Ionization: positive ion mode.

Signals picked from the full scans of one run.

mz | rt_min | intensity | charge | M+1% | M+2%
801.509 | 17.50 | 4.4e1 | - | - | -
686.202 | 17.50 | 1.7e1 | - | - | -
146.984 | 17.51 | 4.4e1 | - | - | -
549.504 | 17.51 | 4.0e1 | - | - | -
586.521 | 17.51 | 3.5e1 | - | - | -
525.511 | 17.51 | 3.0e1 | - | - | -
678.676 | 17.52 | 5.4e1 | - | - | -
535.494 | 17.52 | 3.3e1 | - | - | -
665.665 | 17.52 | 2.9e1 | - | - | -
496.485 | 17.52 | 2.8e1 | - | - | -
639.548 | 17.52 | 2.4e1 | - | - | -
546.491 | 17.53 | 3.7e1 | - | - | -
520.481 | 17.53 | 2.9e1 | - | - | -
371.281 | 17.53 | 2.5e1 | - | - | -
629.571 | 17.54 | 4.1e1 | - | - | -
547.486 | 17.54 | 3.8e1 | - | - | -
709.501 | 17.54 | 3.4e1 | - | - | -
545.466 | 17.54 | 3.1e1 | - | - | -
747.559 | 17.54 | 2.6e1 | - | - | -
481.452 | 17.54 | 1.4e1 | - | - | -
588.540 | 17.55 | 5.1e1 | - | - | -
633.595 | 17.55 | 4.4e1 | - | - | -
695.505 | 17.55 | 2.7e1 | - | - | -
273.161 | 17.55 | 2.3e1 | - | - | -
704.676 | 17.56 | 5.2e1 | - | - | -
751.523 | 17.56 | 5.0e1 | - | - | -
617.564 | 17.56 | 4.6e1 | - | - | -
668.613 | 17.56 | 3.8e1 | - | - | -
385.296 | 17.56 | 3.0e1 | - | - | -
518.467 | 17.56 | 2.7e1 | - | - | -
959.564 | 17.56 | 2.0e1 | - | - | -
498.493 | 17.56 | 1.9e1 | - | - | -
703.702 | 17.56 | 1.7e1 | - | - | -
490.417 | 17.56 | 1.3e1 | - | - | -
514.533 | 17.56 | 1.2e1 | - | - | -
764.539 | 17.56 | 4.9e1 | - | - | -
572.487 | 17.56 | 4.6e1 | - | - | -
657.594 | 17.56 | 2.7e1 | - | - | -
554.561 | 17.57 | 4.8e1 | - | - | -
102.128 | 17.57 | 4.2e1 | - | - | -
680.681 | 17.57 | 4.1e1 | - | - | -
443.325 | 17.57 | 3.7e1 | - | - | -
509.477 | 17.57 | 2.1e1 | - | - | -
173.082 | 17.57 | 1.2e1 | - | - | -
750.521 | 17.58 | 5.5e1 | - | - | -
628.566 | 17.58 | 4.7e1 | - | - | -
702.672 | 17.58 | 4.3e1 | - | - | -
551.531 | 17.58 | 3.8e1 | - | - | -
553.546 | 17.58 | 3.5e1 | - | - | -
513.416 | 17.58 | 3.0e1 | - | - | -
736.747 | 17.58 | 1.5e1 | - | - | -
601.519 | 17.59 | 4.7e1 | - | - | -
563.516 | 17.59 | 4.2e1 | - | - | -
647.618 | 17.59 | 3.6e1 | - | - | -
413.269 | 17.59 | 3.3e1 | - | - | -
341.269 | 17.59 | 2.5e1 | - | - | -
327.246 | 17.59 | 1.7e1 | - | - | -
425.353 | 17.59 | 1.3e1 | - | - | -
385.289 | 17.60 | 3.6e1 | - | - | -
715.661 | 17.60 | 3.1e1 | - | - | -
557.457 | 17.60 | 2.6e1 | - | - | -
581.568 | 17.61 | 4.5e1 | - | - | -
357.257 | 17.61 | 4.5e1 | - | - | -
217.105 | 17.61 | 3.9e1 | - | - | -
663.649 | 17.61 | 3.6e1 | - | - | -
523.498 | 17.61 | 2.8e1 | - | - | -
510.500 | 17.61 | 2.6e1 | - | - | -
558.521 | 17.61 | 2.1e1 | - | - | -
548.511 | 17.61 | 5.2e1 | - | - | -
562.517 | 17.61 | 4.8e1 | - | - | -
661.620 | 17.61 | 4.4e1 | - | - | -
597.602 | 17.61 | 3.6e1 | - | - | -
429.313 | 17.61 | 3.5e1 | - | - | -
573.516 | 17.61 | 2.6e1 | - | - | -
135.004 | 17.61 | 1.6e1 | - | - | -
158.965 | 17.62 | 4.7e1 | - | - | -
615.546 | 17.62 | 4.6e1 | - | - | -
129.989 | 17.62 | 3.9e1 | - | - | -
599.511 | 17.62 | 3.0e1 | - | - | -
584.586 | 17.62 | 2.8e1 | - | - | -
158.969 | 17.63 | 4.1e1 | - | - | -
751.511 | 17.63 | 3.7e1 | - | - | -
614.557 | 17.63 | 3.4e1 | - | - | -
430.909 | 17.63 | 3.2e1 | - | - | -
504.455 | 17.63 | 1.7e1 | - | - | -
658.610 | 17.64 | 4.9e1 | - | - | -
666.647 | 17.64 | 4.5e1 | - | - | -
532.473 | 17.64 | 2.5e1 | - | - | -
544.487 | 17.64 | 1.7e1 | - | - | -
611.625 | 17.65 | 3.8e1 | - | - | -
587.518 | 17.65 | 3.4e1 | - | - | -
556.459 | 17.65 | 1.8e1 | - | - | -
537.508 | 17.66 | 4.4e1 | - | - | -
566.881 | 17.66 | 1.4e1 | - | - | -
616.564 | 17.67 | 5.3e1 | - | - | -
694.719 | 17.67 | 3.2e1 | - | - | -
691.686 | 17.67 | 2.4e1 | - | - | -
530.455 | 17.67 | 2.1e1 | - | - | -
560.505 | 17.67 | 5.0e1 | - | - | -
686.650 | 17.68 | 4.5e1 | - | - | -
535.494 | 17.68 | 4.0e1 | - | - | -
514.536 | 17.68 | 1.7e1 | - | - | -
595.585 | 17.69 | 5.3e1 | - | - | -
645.596 | 17.69 | 4.7e1 | - | - | -
563.525 | 17.69 | 4.4e1 | - | - | -
706.700 | 17.69 | 3.9e1 | - | - | -
510.489 | 17.69 | 3.8e1 | - | - | -
507.454 | 17.69 | 2.8e1 | - | - | -
765.526 | 17.69 | 2.2e1 | - | - | -
667.693 | 17.69 | 2.1e1 | - | - | -
541.437 | 17.69 | 2.1e1 | - | - | -
107.966 | 17.69 | 1.1e1 | - | - | -
575.527 | 17.70 | 4.5e1 | - | - | -
708.505 | 17.70 | 4.3e1 | - | - | -
651.649 | 17.70 | 3.5e1 | - | - | -
663.648 | 17.70 | 3.5e1 | - | - | -
357.268 | 17.70 | 3.1e1 | - | - | -
424.359 | 17.70 | 1.8e1 | - | - | -
452.390 | 17.70 | 1.7e1 | - | - | -
551.526 | 17.71 | 5.1e1 | - | - | -
548.519 | 17.71 | 4.3e1 | - | - | -
553.538 | 17.71 | 4.2e1 | - | - | -
680.688 | 17.71 | 4.1e1 | - | - | -
670.623 | 17.71 | 3.8e1 | - | - | -
525.505 | 17.71 | 3.5e1 | - | - | -
543.454 | 17.71 | 2.6e1 | - | - | -
518.463 | 17.71 | 2.3e1 | - | - | -
335.277 | 17.71 | 2.0e1 | - | - | -
481.438 | 17.71 | 1.7e1 | - | - | -
536.518 | 17.72 | 4.7e1 | - | - | -
521.468 | 17.72 | 2.7e1 | - | - | -
708.744 | 17.72 | 2.0e1 | - | - | -
541.549 | 17.72 | 1.9e1 | - | - | -
577.543 | 17.72 | 5.0e1 | - | - | -
633.604 | 17.72 | 4.9e1 | - | - | -
522.500 | 17.72 | 3.7e1 | - | - | -
598.630 | 17.72 | 2.8e1 | - | - | -
612.646 | 17.72 | 2.5e1 | - | - | -
495.466 | 17.72 | 1.9e1 | - | - | -
366.328 | 17.72 | 1.8e1 | - | - | -
539.525 | 17.73 | 4.3e1 | - | - | -
549.509 | 17.73 | 4.3e1 | - | - | -
694.486 | 17.73 | 4.1e1 | 1 | 49 | -
399.306 | 17.73 | 2.4e1 | - | - | -
136.020 | 17.73 | 1.5e1 | - | - | -
524.514 | 17.74 | 4.9e1 | - | - | -
526.533 | 17.74 | 4.2e1 | 1 | 39 | -
572.508 | 17.74 | 3.6e1 | - | - | -
406.323 | 17.74 | 3.0e1 | - | - | -
722.752 | 17.74 | 1.6e1 | - | - | -
581.565 | 17.75 | 5.1e1 | - | - | -
600.540 | 17.75 | 4.6e1 | - | - | -
615.544 | 17.75 | 4.3e1 | - | - | -
357.261 | 17.75 | 3.9e1 | - | - | -
519.463 | 17.75 | 2.8e1 | - | - | -
727.679 | 17.75 | 1.8e1 | - | - | -
540.549 | 17.76 | 5.4e1 | - | - | -
599.532 | 17.76 | 3.4e1 | - | - | -
558.485 | 17.76 | 2.4e1 | - | - | -
494.461 | 17.76 | 2.3e1 | - | - | -
616.574 | 17.77 | 5.4e1 | - | - | -
609.609 | 17.77 | 5.3e1 | - | - | -
621.601 | 17.77 | 5.3e1 | - | - | -
617.565 | 17.77 | 5.1e1 | - | - | -
523.485 | 17.77 | 3.9e1 | - | - | -
510.499 | 17.77 | 3.5e1 | - | - | -
763.524 | 17.77 | 3.3e1 | - | - | -
677.672 | 17.77 | 3.3e1 | - | - | -
507.462 | 17.77 | 2.6e1 | - | - | -
504.441 | 17.77 | 2.1e1 | - | - | -
752.704 | 17.77 | 1.7e1 | - | - | -
690.668 | 17.78 | 4.9e1 | - | - | -
676.656 | 17.78 | 4.7e1 | - | - | -
145.987 | 17.78 | 4.0e1 | - | - | -
541.538 | 17.78 | 3.2e1 | - | - | -
445.316 | 17.78 | 2.9e1 | - | - | -
493.439 | 17.78 | 2.1e1 | - | - | -
645.611 | 17.78 | 3.0e1 | - | - | -
505.436 | 17.78 | 2.3e1 | - | - | -
696.625 | 17.79 | 2.3e1 | - | - | -
637.654 | 17.80 | 3.6e1 | - | - | -
673.638 | 17.80 | 3.0e1 | - | - | -
190.986 | 17.81 | 5.3e1 | - | - | -
598.651 | 17.81 | 2.2e1 | - | - | -
410.784 | 17.82 | 4.2e1 | - | - | -
272.886 | 17.83 | 4.7e1 | - | - | -
239.895 | 17.85 | 5.1e1 | - | - | -
112.962 | 17.85 | 5.1e1 | - | - | -
130.009 | 17.86 | 3.0e1 | - | - | -
487.722 | 17.86 | 1.9e1 | - | - | -
375.785 | 17.86 | 1.2e1 | - | - | -
253.907 | 17.87 | 5.2e1 | - | - | -
341.812 | 17.87 | 5.1e1 | - | - | -
370.828 | 17.87 | 3.6e1 | - | - | -
143.923 | 17.87 | 1.0e1 | - | - | -
396.738 | 17.88 | 5.1e1 | - | - | -
212.885 | 17.88 | 3.2e1 | - | - | -
133.931 | 17.89 | 4.6e1 | - | - | -
295.862 | 17.89 | 2.1e1 | - | - | -
412.748 | 17.89 | 1.8e1 | - | - | -
